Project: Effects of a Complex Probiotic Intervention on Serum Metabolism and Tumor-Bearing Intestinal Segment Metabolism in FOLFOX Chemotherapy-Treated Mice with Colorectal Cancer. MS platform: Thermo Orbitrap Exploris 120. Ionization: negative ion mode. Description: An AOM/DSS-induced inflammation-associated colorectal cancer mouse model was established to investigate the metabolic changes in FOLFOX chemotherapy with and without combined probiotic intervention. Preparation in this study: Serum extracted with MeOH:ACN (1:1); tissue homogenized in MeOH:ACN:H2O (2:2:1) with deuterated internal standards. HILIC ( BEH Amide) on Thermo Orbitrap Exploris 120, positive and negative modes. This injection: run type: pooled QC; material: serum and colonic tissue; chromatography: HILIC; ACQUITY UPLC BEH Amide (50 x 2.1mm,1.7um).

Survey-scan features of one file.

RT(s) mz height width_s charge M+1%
95 182.075 9.8e5 5 - -
95 233.029 7.9e5 30 - -
95 180.027 4.9e5 17 - -
95 219.058 4.6e5 5 - -
95 265.084 3.8e5 5 - -
95 243.037 2.6e5 4 - -
95 184.097 2.3e5 7 - -
95 221.055 1.8e5 3 - -
95 458.347 1.8e5 7 - -
95 316.166 1.6e5 3 - -
95 223.075 2.0e6 4 1 7
95 845.628 9.6e5 8 1 64
95 188.092 9.3e5 5 - -
95 102.031 7.8e5 29 - -
95 847.640 7.6e5 9 1 45
95 241.039 6.7e5 4 - -
95 131.034 5.8e5 18 - -
95 503.266 5.7e5 8 - -
95 874.661 5.5e5 8 1 50
95 375.108 5.1e5 5 - -
95 87.045 4.6e5 13 - -
95 180.033 4.6e5 4 - -
95 272.040 4.3e5 23 - -
95 268.059 4.1e5 4 - -
95 374.124 3.1e5 4 - -
95 357.097 2.8e5 5 - -
95 284.033 2.7e5 3 - -
95 213.066 2.7e5 11 - -
95 155.983 2.7e5 17 - -
95 257.014 2.7e5 4 - -
95 406.196 2.5e5 6 - -
95 139.092 2.4e5 3 - -
95 99.021 2.3e5 22 - -
95 304.095 2.1e5 3 - -
95 591.368 2.1e5 3 - -
95 219.977 2.0e5 22 - -
95 174.991 1.9e5 29 - -
95 219.038 1.9e5 14 - -
95 146.024 1.5e5 29 - -
96 872.648 7.5e5 8 1 53
